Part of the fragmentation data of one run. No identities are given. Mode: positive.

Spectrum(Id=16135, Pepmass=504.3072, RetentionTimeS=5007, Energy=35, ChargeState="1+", peaks={363.321: 100, 486.382: 8})

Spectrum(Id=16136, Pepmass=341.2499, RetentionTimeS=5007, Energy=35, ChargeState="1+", peaks={323.268: 100})

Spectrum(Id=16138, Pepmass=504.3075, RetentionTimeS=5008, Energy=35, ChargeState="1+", peaks={363.370: 100, 486.341: 8})

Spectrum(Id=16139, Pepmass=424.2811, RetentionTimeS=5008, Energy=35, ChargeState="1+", peaks={252.368: 6, 270.350: 31, 406.331: 100})

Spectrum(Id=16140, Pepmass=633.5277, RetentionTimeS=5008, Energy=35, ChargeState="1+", peaks={243.937: 12, 294.132: 5, 343.185: 8, 389.251: 14, 468.175: 19, 474.928: 19, 587.203: 9, 596.809: 9, 615.504: 100})

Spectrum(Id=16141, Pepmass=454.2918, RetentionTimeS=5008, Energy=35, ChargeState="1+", peaks={313.304: 59, 314.277: 100, 436.366: 6, 437.293: 11})

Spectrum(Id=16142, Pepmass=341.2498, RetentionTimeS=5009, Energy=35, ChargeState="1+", peaks={247.264: 5, 323.272: 100})

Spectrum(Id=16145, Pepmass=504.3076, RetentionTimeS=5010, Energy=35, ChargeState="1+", peaks={363.269: 100, 486.206: 6})

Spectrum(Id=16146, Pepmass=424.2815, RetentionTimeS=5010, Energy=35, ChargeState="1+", peaks={270.294: 30, 406.269: 100})

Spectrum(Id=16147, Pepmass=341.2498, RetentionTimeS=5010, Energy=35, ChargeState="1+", peaks={323.248: 100})

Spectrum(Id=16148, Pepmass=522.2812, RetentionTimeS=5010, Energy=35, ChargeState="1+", peaks={337.280: 100, 504.296: 20})

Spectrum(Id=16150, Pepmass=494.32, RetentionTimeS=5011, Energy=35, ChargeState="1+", peaks={184.039: 14, 476.374: 100})

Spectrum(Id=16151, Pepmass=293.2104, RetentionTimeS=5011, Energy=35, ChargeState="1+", peaks={151.088: 21, 159.044: 6, 171.095: 5, 177.043: 18, 187.092: 5, 223.106: 21, 229.281: 9, 237.115: 6, 247.231: 8, 257.264: 24, 275.290: 100})

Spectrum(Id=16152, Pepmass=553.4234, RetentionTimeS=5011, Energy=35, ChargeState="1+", peaks={279.132: 4, 323.256: 5, 355.337: 4, 369.446: 12, 377.403: 5, 391.299: 4, 405.433: 5, 429.339: 7, 433.444: 5, 447.491: 5, 449.369: 4, 461.400: 8, 467.530: 7, 483.532: 15, 489.504: 4, 499.527: 14, 507.492: 4, 517.534: 78, 535.544: 100})

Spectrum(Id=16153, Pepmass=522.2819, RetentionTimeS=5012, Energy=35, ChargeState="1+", peaks={337.277: 100, 504.255: 13})

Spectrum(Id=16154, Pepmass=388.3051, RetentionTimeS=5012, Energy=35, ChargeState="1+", peaks={204.206: 8, 226.110: 17, 229.233: 42, 271.092: 11, 297.251: 9, 304.238: 14, 317.272: 33, 325.254: 11, 331.027: 17, 337.252: 27, 338.177: 10, 341.683: 33, 344.961: 18, 352.262: 25, 353.179: 100, 356.878: 6, 357.670: 13, 369.294: 13, 370.312: 75, 371.188: 39})

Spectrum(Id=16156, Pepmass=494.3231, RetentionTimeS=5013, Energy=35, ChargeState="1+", peaks={184.014: 15, 476.393: 100})

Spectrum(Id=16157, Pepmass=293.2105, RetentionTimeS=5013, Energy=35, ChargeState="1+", peaks={137.120: 4, 141.060: 4, 151.119: 21, 159.047: 10, 177.154: 19, 201.156: 4, 223.123: 16, 229.210: 5, 237.235: 8, 247.278: 9, 257.168: 13, 275.213: 100})

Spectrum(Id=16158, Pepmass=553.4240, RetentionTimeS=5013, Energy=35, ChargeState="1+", peaks={303.288: 5, 341.219: 4, 365.257: 5, 369.147: 5, 371.405: 4, 393.442: 6, 405.249: 4, 411.424: 8, 433.408: 4, 443.510: 4, 447.243: 9, 467.549: 5, 471.557: 4, 483.345: 11, 497.719: 4, 499.473: 16, 517.582: 92, 535.444: 100})

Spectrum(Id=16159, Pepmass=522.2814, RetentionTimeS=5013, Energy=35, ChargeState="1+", peaks={337.266: 100, 504.243: 14})

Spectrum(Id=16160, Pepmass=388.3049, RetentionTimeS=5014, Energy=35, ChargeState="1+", peaks={152.067: 10, 179.158: 11, 189.084: 13, 213.237: 17, 222.971: 8, 241.297: 24, 288.218: 32, 297.050: 9, 307.017: 13, 319.322: 11, 324.663: 16, 325.373: 10, 332.059: 9, 339.062: 68, 341.407: 16, 347.158: 12, 351.991: 32, 352.988: 11, 357.348: 25, 370.391: 83, 371.207: 100, 380.004: 14})

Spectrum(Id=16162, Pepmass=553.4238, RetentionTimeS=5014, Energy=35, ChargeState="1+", peaks={239.148: 5, 291.236: 5, 313.278: 6, 327.201: 8, 331.219: 7, 341.279: 6, 343.418: 6, 369.435: 8, 383.377: 11, 393.316: 5, 397.406: 4, 405.258: 7, 429.391: 4, 433.300: 5, 445.393: 8, 447.518: 12, 483.510: 6, 489.409: 5, 499.694: 15, 511.559: 5, 517.544: 87, 535.455: 100})

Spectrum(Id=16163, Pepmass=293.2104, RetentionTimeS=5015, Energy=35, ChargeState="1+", peaks={149.088: 6, 151.109: 23, 159.021: 8, 177.011: 25, 223.155: 15, 229.236: 8, 237.140: 13, 239.269: 6, 247.169: 6, 257.190: 20, 275.221: 100})

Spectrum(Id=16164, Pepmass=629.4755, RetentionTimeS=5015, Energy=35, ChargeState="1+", peaks={293.193: 6, 309.170: 5, 317.709: 6, 365.217: 10, 375.459: 5, 391.031: 7, 393.451: 6, 411.440: 9, 419.309: 9, 501.540: 15, 507.010: 7, 519.560: 55, 527.222: 5, 533.111: 6, 537.536: 76, 538.582: 5, 547.601: 7, 573.595: 5, 575.211: 6, 592.727: 11, 593.599: 39, 611.620: 100})

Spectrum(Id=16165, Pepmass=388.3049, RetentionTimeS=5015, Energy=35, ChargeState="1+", peaks={163.208: 17, 237.105: 19, 240.854: 11, 250.156: 11, 318.118: 24, 321.322: 4, 329.010: 8, 335.150: 24, 343.356: 30, 353.188: 100, 361.650: 26, 371.401: 44})

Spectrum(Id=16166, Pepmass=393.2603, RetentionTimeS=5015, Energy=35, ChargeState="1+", peaks={179.203: 4, 211.232: 8, 253.728: 5, 262.849: 8, 279.284: 15, 309.300: 6, 331.219: 6, 334.226: 4, 335.144: 14, 344.243: 4, 375.334: 100, 384.311: 9})

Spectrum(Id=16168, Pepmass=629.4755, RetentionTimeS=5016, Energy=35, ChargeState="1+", peaks={307.257: 8, 323.361: 7, 363.279: 9, 377.466: 7, 395.453: 12, 407.474: 8, 421.467: 10, 427.307: 13, 431.254: 19, 435.493: 8, 445.361: 13, 447.271: 9, 449.414: 12, 487.512: 8, 501.761: 14, 519.497: 65, 537.521: 89, 575.650: 23, 583.410: 7, 593.478: 65, 611.470: 100, 612.540: 18})

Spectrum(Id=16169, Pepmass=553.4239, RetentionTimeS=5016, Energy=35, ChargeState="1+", peaks={226.997: 7, 241.140: 6, 341.309: 15, 366.703: 7, 383.413: 13, 391.349: 9, 405.466: 8, 410.435: 10, 443.500: 6, 447.494: 11, 448.474: 8, 457.539: 6, 466.546: 7, 483.538: 17, 484.535: 15, 485.505: 8, 486.512: 8, 500.482: 16, 517.496: 59, 518.522: 82, 535.585: 99, 536.572: 100})

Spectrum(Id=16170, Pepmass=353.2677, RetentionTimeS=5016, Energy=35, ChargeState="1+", peaks={234.235: 5, 244.276: 34, 262.289: 100, 264.289: 13, 313.246: 4, 318.379: 10, 336.242: 53, 337.322: 7})

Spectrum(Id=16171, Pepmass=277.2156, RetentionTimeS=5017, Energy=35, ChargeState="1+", peaks={121.031: 20, 121.975: 15, 132.037: 11, 135.073: 37, 136.039: 30, 146.025: 17, 148.935: 50, 150.139: 44, 164.137: 49, 176.220: 11, 178.116: 16, 179.892: 13, 180.924: 10, 195.009: 18, 196.076: 18, 214.217: 11, 222.252: 31, 236.169: 19, 242.300: 26, 243.017: 19, 260.111: 100, 261.004: 34})

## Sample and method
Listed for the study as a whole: food metagenome, blank sample
Mass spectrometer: LTQ-FT (Thermo Fisher Scientific)
This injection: organism: food metagenome; food: Pork hum
Dataset: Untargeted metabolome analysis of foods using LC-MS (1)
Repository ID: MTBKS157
